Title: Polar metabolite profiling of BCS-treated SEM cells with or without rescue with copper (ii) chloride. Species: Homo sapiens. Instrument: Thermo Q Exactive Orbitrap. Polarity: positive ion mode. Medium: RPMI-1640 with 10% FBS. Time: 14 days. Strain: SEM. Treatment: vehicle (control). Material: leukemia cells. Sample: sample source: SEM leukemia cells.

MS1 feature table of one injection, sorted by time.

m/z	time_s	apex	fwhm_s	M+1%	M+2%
219.174	598	9.9e4	12	-	-
229.082	598	8.4e4	25	-	-
112.039	598	6.5e4	10	-	-
543.026	599	3.3e5	15	-	-
195.003	599	3.1e5	13	-	-
140.011	599	3.1e5	12	-	-
309.078	599	2.8e5	10	-	-
491.089	599	1.9e5	13	-	-
184.140	599	1.7e5	10	-	-
399.249	599	1.3e5	58	-	-
139.112	599	1.3e5	27	-	-
182.027	599	1.2e5	71	-	-
154.086	599	1.1e5	22	-	-
169.086	599	1.1e5	34	-	-
198.149	599	1.0e5	34	-	-
178.122	599	1.0e5	46	-	-
239.128	599	8.1e4	34	-	-
245.084	599	7.7e4	21	-	-
134.081	599	7.2e4	6	-	-
153.127	599	6.7e4	10	-	-
321.053	601	4.3e5	15	-	-
716.152	601	4.2e5	13	44	-
530.054	601	3.1e5	15	24	-
722.505	601	2.2e5	104	-	-
303.081	601	2.1e5	12	-	-
448.046	601	2.1e5	12	-	-
250.999	601	2.0e5	15	-	-
71.073	601	1.4e5	7	-	-
168.011	601	1.0e5	55	-	-
228.232	601	1.0e5	40	-	-
119.090	601	6.6e4	52	-	-
270.103	602	2.1e5	160	-	-
379.105	602	2.0e5	12	-	-
190.107	602	1.5e5	278	-	-
378.067	602	1.4e5	18	-	-
452.321	602	1.2e5	57	-	-
549.034	602	1.1e5	13	-	-
137.096	602	9.5e4	13	-	-
270.115	602	6.5e4	36	-	-
161.128	603	2.5e5	15	-	-
166.077	603	1.8e5	15	-	-
238.092	603	1.6e5	27	-	-
129.147	603	1.3e5	57	-	-
441.269	603	1.3e5	42	-	-
289.102	603	1.2e5	9	-	-
178.071	603	1.1e5	21	-	-
142.123	603	8.4e4	7	-	-
198.185	603	8.2e4	9	-	-
209.154	603	8.1e4	305	-	-
217.082	603	7.7e4	54	-	-
147.080	603	7.6e4	270	-	-
123.092	603	7.5e4	51	-	-
213.087	603	7.2e4	51	-	-
312.126	603	6.7e4	6	-	-
205.082	605	3.9e5	10	-	-
166.062	605	1.8e5	13	-	-
489.114	605	1.5e5	9	-	-
273.119	605	1.3e5	10	-	-
332.044	605	9.5e4	13	-	-
222.097	605	9.5e4	30	-	-
100.039	605	9.5e4	18	-	-
131.034	605	9.2e4	28	-	-
127.112	605	8.0e4	33	-	-
226.159	605	6.3e4	56	-	-
252.144	605	6.0e4	27	-	-
260.076	606	3.4e5	13	-	-
278.086	606	1.6e5	18	-	-
233.026	606	1.1e5	15	-	-
457.303	606	9.2e4	21	-	-
235.056	606	8.6e4	18	-	-
284.032	606	7.1e4	22	-	-
320.108	608	5.3e5	12	-	-
192.050	608	3.0e5	24	-	-
210.061	608	2.9e5	19	-	-
270.044	608	1.3e5	15	-	-
264.071	608	1.3e5	12	-	-
399.109	608	8.6e4	7	-	-
295.112	608	7.8e4	16	-	-
247.044	608	7.2e4	7	-	-
245.113	609	7.5e5	13	12	-
611.096	609	1.4e5	12	-	-
347.096	609	1.2e5	9	-	-
325.042	609	1.1e5	10	-	-
215.066	609	8.9e4	31	-	-
315.058	609	8.6e4	7	-	-
124.039	609	8.3e4	18	-	-
286.248	609	7.5e4	33	-	-
116.143	609	7.1e4	15	-	-
302.107	609	7.0e4	13	-	-
522.251	609	6.9e4	26	-	-
267.084	609	6.6e4	122	-	-
380.166	611	1.8e5	166	-	-
212.043	611	1.8e5	10	-	-
255.009	611	1.5e5	19	-	-
229.199	611	1.4e5	294	-	-
167.068	611	1.3e5	10	-	-
280.101	611	1.3e5	19	-	-
491.032	611	1.2e5	18	-	-
472.128	611	8.5e4	22	-	-
72.044	611	8.5e4	33	-	-
174.040	611	7.3e4	15	-	-
136.076	611	7.2e4	7	-	-
197.092	611	6.1e4	37	-	-
450.017	612	3.8e5	21	-	-
260.053	612	1.3e5	9	-	-
248.076	612	1.1e5	24	-	-
254.108	612	9.7e4	74	-	-
307.063	612	9.6e4	25	-	-
773.144	612	8.8e4	7	-	-
174.998	612	7.9e4	15	-	-
139.075	612	7.6e4	39	-	-
625.110	614	4.5e5	12	23	-
405.008	614	3.7e5	12	-	-
322.016	614	2.6e5	13	-	-
791.148	614	1.4e5	12	-	-
646.041	614	1.4e5	10	-	-
200.056	614	1.4e5	49	-	-
255.064	614	1.2e5	7	-	-
418.004	614	1.1e5	13	-	-
231.061	614	7.1e4	23	-	-
210.100	614	6.7e4	32	-	-
136.062	615	5.2e5	60	-	-
144.065	615	4.2e5	12	-	-
185.056	615	2.6e5	10	-	-
422.035	615	2.5e5	13	-	-
168.065	615	1.9e5	13	-	-
126.055	615	1.3e5	12	-	-
342.101	615	1.1e5	21	-	-
386.161	615	1.0e5	39	-	-
426.989	615	9.2e4	9	-	-
142.123	615	8.4e4	260	-	-
186.124	615	8.1e4	87	-	-
338.118	615	7.5e4	41	-	-
399.993	615	7.2e4	10	-	-
233.076	615	7.1e4	24	-	-
254.012	615	6.9e4	15	-	-
172.170	615	6.9e4	60	-	-
146.118	615	6.7e4	41	-	-
245.077	617	4.4e5	25	-	-
615.149	617	3.2e5	9	27	-
652.049	617	2.4e5	15	28	-
324.058	617	2.2e5	10	-	-
336.022	617	1.8e5	30	-	-
289.066	617	7.0e4	9	-	-
139.018	617	6.7e4	27	-	-
191.066	618	3.1e5	24	-	-
276.118	618	2.8e5	19	-	-
233.065	618	1.5e5	12	-	-
215.055	618	1.0e5	11	-	-
271.104	618	9.0e4	36	-	-
312.126	618	6.2e4	27	-	-
329.060	620	1.8e5	12	-	-
351.042	620	1.1e5	9	-	-
232.081	620	1.1e5	29	-	-
360.112	620	9.7e4	33	-	-
577.087	620	7.3e4	6	-	-
277.139	621	1.5e5	11	-	-
235.092	621	1.3e5	30	-	-
965.093	621	1.2e5	9	-	-
364.091	621	1.0e5	14	-	-
291.082	621	8.3e4	20	-	-
912.160	621	7.4e4	9	-	-
386.118	621	6.7e4	6	-	-
231.097	623	7.1e5	14	11	-
291.949	623	1.6e5	14	-	-
187.071	623	1.2e5	15	-	-
453.033	623	1.1e5	9	-	-
284.097	623	9.6e4	26	-	-
251.041	623	9.5e4	14	-	-
248.042	623	6.5e4	8	-	-
173.044	623	6.3e4	15	-	-
257.077	624	1.8e5	14	-	-
289.053	624	1.2e5	12	-	-
365.067	624	1.2e5	36	-	-
757.081	626	2.9e5	11	23	-
231.011	626	2.4e5	26	-	-
190.993	626	1.3e5	11	-	-
271.027	626	1.2e5	18	-	-
337.087	626	1.2e5	26	-	-
209.003	626	1.1e5	14	-	-
349.053	627	9.2e4	11	-	-
137.046	629	6.1e4	9	-	-
244.045	630	7.8e4	12	-	-
221.077	632	2.9e5	17	-	-
179.035	632	1.4e5	14	-	-
162.009	632	8.4e4	39	-	-
243.059	632	7.2e4	15	-	-
216.098	632	7.0e4	18	-	-
146.165	633	4.7e5	30	-	-
269.077	633	1.7e5	11	-	-
129.139	633	8.0e4	26	-	-
462.145	633	6.7e4	15	-	-
391.959	633	6.5e4	47	-	-
232.140	635	1.9e5	15	-	-
259.042	635	1.6e5	11	-	-
208.058	635	7.8e4	11	-	-
266.027	635	6.1e4	6	-	-
262.103	637	2.2e5	33	-	-
314.107	637	1.0e5	15	-	-
266.087	637	9.6e4	35	-	-
254.086	637	9.4e4	38	-	-
268.103	637	8.4e4	24	-	-
433.094	637	7.5e4	18	-	-
403.013	637	7.3e4	11	-	-
207.051	637	7.0e4	12	-	-
294.129	637	6.6e4	17	-	-
248.124	638	3.9e5	24	-	-
229.043	638	3.4e5	12	-	-
357.054	638	2.5e5	12	-	-
206.077	638	2.4e5	18	-	-
241.032	638	2.2e5	12	-	-
307.026	638	2.0e5	14	-	-
184.067	638	1.8e5	14	-	-
244.067	638	1.4e5	15	-	-
180.050	638	1.1e5	11	-	-
355.062	638	1.0e5	14	-	-
143.045	638	9.8e4	14	-	-
219.097	638	9.6e4	20	-	-
116.034	638	8.9e4	14	-	-
415.083	638	8.6e4	18	-	-
324.058	638	7.9e4	18	-	-
319.160	638	7.7e4	8	-	-
121.966	638	6.5e4	45	-	-
204.134	638	6.5e4	18	-	-
230.066	640	7.1e5	44	12	-
234.077	640	6.3e5	20	7	31
134.118	640	6.1e5	24	-	-
222.061	640	4.7e5	14	15	-
290.145	640	4.5e5	11	-	-
281.029	640	3.6e5	11	-	-
248.087	640	2.9e5	11	-	-
223.056	640	2.7e5	12	-	-
110.024	640	2.1e5	11	-	-
285.094	640	2.0e5	201	-	-
475.094	640	1.8e5	12	-	-
174.040	640	1.7e5	11	-	-
113.035	640	1.7e5	15	-	-
176.055	640	1.6e5	14	-	-
391.085	640	1.5e5	23	-	-
385.002	640	1.5e5	11	-	-
189.051	640	1.3e5	11	-	-
302.070	640	1.3e5	12	-	-
301.052	640	1.3e5	14	-	-
127.050	640	1.2e5	20	-	-
393.101	640	1.2e5	15	-	-
206.066	640	1.2e5	50	-	-
230.077	640	1.1e5	12	-	-
160.060	640	1.1e5	12	-	-
399.047	640	1.0e5	14	-	-
246.060	640	9.6e4	26	-	-
103.955	640	9.1e4	65	-	-
87.055	640	9.0e4	21	-	-
196.022	640	8.1e4	6	-	-
261.121	640	7.9e4	21	-	-
280.066	640	7.7e4	8	-	-
381.050	640	7.3e4	14	-	-
299.086	640	7.2e4	6	-	-
383.102	640	7.2e4	8	-	-
269.027	640	7.0e4	14	-	-
87.104	640	6.1e4	27	-	-
223.075	641	3.7e5	17	-	-
163.071	641	2.8e5	18	-	-
276.071	641	2.5e5	18	-	-
317.047	641	2.1e5	15	-	-
150.998	641	1.8e5	23	-	-
250.050	641	1.8e5	18	-	-
245.026	641	1.6e5	11	-	-
383.115	641	1.5e5	9	-	-
431.078	641	1.5e5	15	-	-
283.018	641	1.4e5	12	-	-
391.100	641	1.3e5	8	-	-
243.026	641	1.2e5	12	-	-
419.078	641	1.1e5	20	-	-
170.058	641	8.4e4	18	-	-
190.082	641	8.1e4	14	-	-
162.040	641	7.8e4	17	-	-
139.050	641	6.5e4	97	-	-
262.139	643	2.7e5	11	-	-
184.049	643	2.6e5	12	-	-
208.045	643	2.0e5	15	-	-
364.098	643	1.8e5	29	-	-
222.982	643	9.8e4	20	-	-
339.102	643	9.8e4	21	-	-
198.097	643	9.5e4	11	-	-
380.047	643	9.0e4	9	-	-
398.056	643	8.7e4	11	-	-
449.089	643	6.8e4	29	-	-
342.102	643	6.3e4	36	-	-
230.027	644	7.4e5	14	7	-
304.161	644	2.0e5	12	-	-
246.001	644	1.3e5	11	-	-
272.038	644	6.6e4	23	-	-
260.076	646	3.1e5	38	-	-
347.057	646	2.1e5	14	-	-
337.061	646	7.8e4	6	-	-
369.052	647	1.8e5	12	-	-
347.071	649	3.3e5	23	-	-
178.993	649	1.3e5	11	-	-
868.131	649	1.2e5	12	-	-
273.072	649	1.1e5	35	-	-
222.040	649	8.9e4	12	-	-
319.076	649	8.1e4	21	-	-
139.087	650	1.2e5	29	-	-
171.005	652	1.5e5	12	-	-
283.042	652	1.0e5	26	-	-
142.948	652	8.7e4	12	-	-
389.129	652	8.6e4	11	-	-
192.987	652	7.3e4	8	-	-
447.066	652	6.7e4	6	-	-
127.112	652	5.9e4	23	-	-
276.155	653	1.1e5	15	-	-
504.964	655	6.3e4	11	-	-
205.082	656	1.5e5	12	-	-
359.058	656	6.1e4	14	-	-
318.092	658	2.8e5	12	-	-
313.029	658	1.3e5	12	-	-
130.123	658	1.1e5	217	-	-
243.061	658	8.1e4	14	-	-
433.094	658	6.3e4	14	-	-
252.993	659	5.2e5	11	-	-
249.060	659	4.0e5	11	-	-
273.037	659	3.4e5	12	-	-
181.008	659	3.4e5	11	-	-
340.086	659	2.4e5	15	-	-
271.042	659	1.7e5	11	-	-
307.076	659	1.2e5	14	-	-
329.097	659	9.2e4	9	-	-
259.045	659	9.1e4	12	-	-
224.076	659	8.5e4	17	-	-
200.041	659	7.8e4	11	-	-
412.961	659	7.4e4	6	-	-
231.050	659	6.5e4	17	-	-
414.950	659	6.4e4	6	-	-
246.985	661	2.3e5	11	-	-
482.996	661	1.7e5	11	-	-
204.050	661	1.4e5	12	-	-
268.967	661	1.4e5	11	-	-
275.040	661	9.1e4	15	-	-
165.051	661	8.3e4	24	-	-
287.037	661	8.2e4	26	-	-
366.065	661	7.6e4	17	-	-
408.005	661	7.2e4	12	-	-
185.044	661	6.6e4	15	-	-
330.029	661	6.6e4	39	-	-
296.097	661	6.3e4	53	-	-
162.998	661	6.2e4	8	-	-
387.064	661	6.2e4	6	-	-
194.066	661	6.0e4	29	-	-
228.050	662	7.7e5	9	9	-
210.061	662	6.5e5	10	-	-
226.056	662	3.0e5	9	-	-
336.022	662	2.6e5	17	-	-
231.061	662	2.4e5	12	-	-
219.050	662	1.8e5	11	-	-
319.062	662	1.7e5	33	-	-
140.034	662	1.1e5	73	-	-
335.058	662	9.6e4	11	-	-
201.051	662	8.8e4	35	-	-
338.034	662	6.7e4	33	-	-
279.082	662	6.1e4	10	-	-
589.042	664	4.3e5	12	16	-
274.056	664	2.3e5	10	-	-
321.092	664	1.2e5	19	-	-
611.021	664	1.1e5	9	-	-
169.097	664	1.0e5	32	-	-
180.050	664	1.0e5	18	-	-
282.081	664	9.0e4	15	-	-
330.102	664	7.4e4	9	-	-
291.082	665	6.2e5	12	10	-
759.968	665	1.9e5	13	39	-
191.066	665	1.6e5	16	-	-
117.091	665	1.1e5	518	-	-
190.050	665	1.0e5	506	-	-
426.989	665	8.6e4	20	-	-
212.087	665	7.1e4	29	-	-
87.104	665	6.3e4	125	-	-
279.071	665	6.3e4	12	-	-
737.990	667	7.5e5	13	31	19
124.087	667	2.5e5	154	-	-
567.059	667	1.6e5	12	-	-
212.085	667	9.7e4	24	-	-
431.101	667	9.5e4	24	-	-
753.963	667	7.7e4	12	-	-
194.085	668	1.3e5	29	-	-
545.957	668	9.2e4	20	-	-
97.027	668	6.5e4	15	-	-
547.000	670	2.7e5	15	25	-
627.945	670	2.4e5	18	26	-
601.951	670	1.5e5	15	-	-
912.000	670	1.2e5	12	-	-
97.029	670	1.1e5	13	-	-
97.991	670	8.7e4	29	-	-
184.082	670	7.3e4	15	-	-
525.030	670	6.4e4	13	-	-
551.953	671	4.1e5	21	26	18
560.922	671	2.8e5	15	17	-
567.967	671	2.0e5	23	-	-
746.095	671	1.6e5	12	-	-
95.060	671	1.6e5	91	-	-
563.920	671	1.2e5	15	-	-
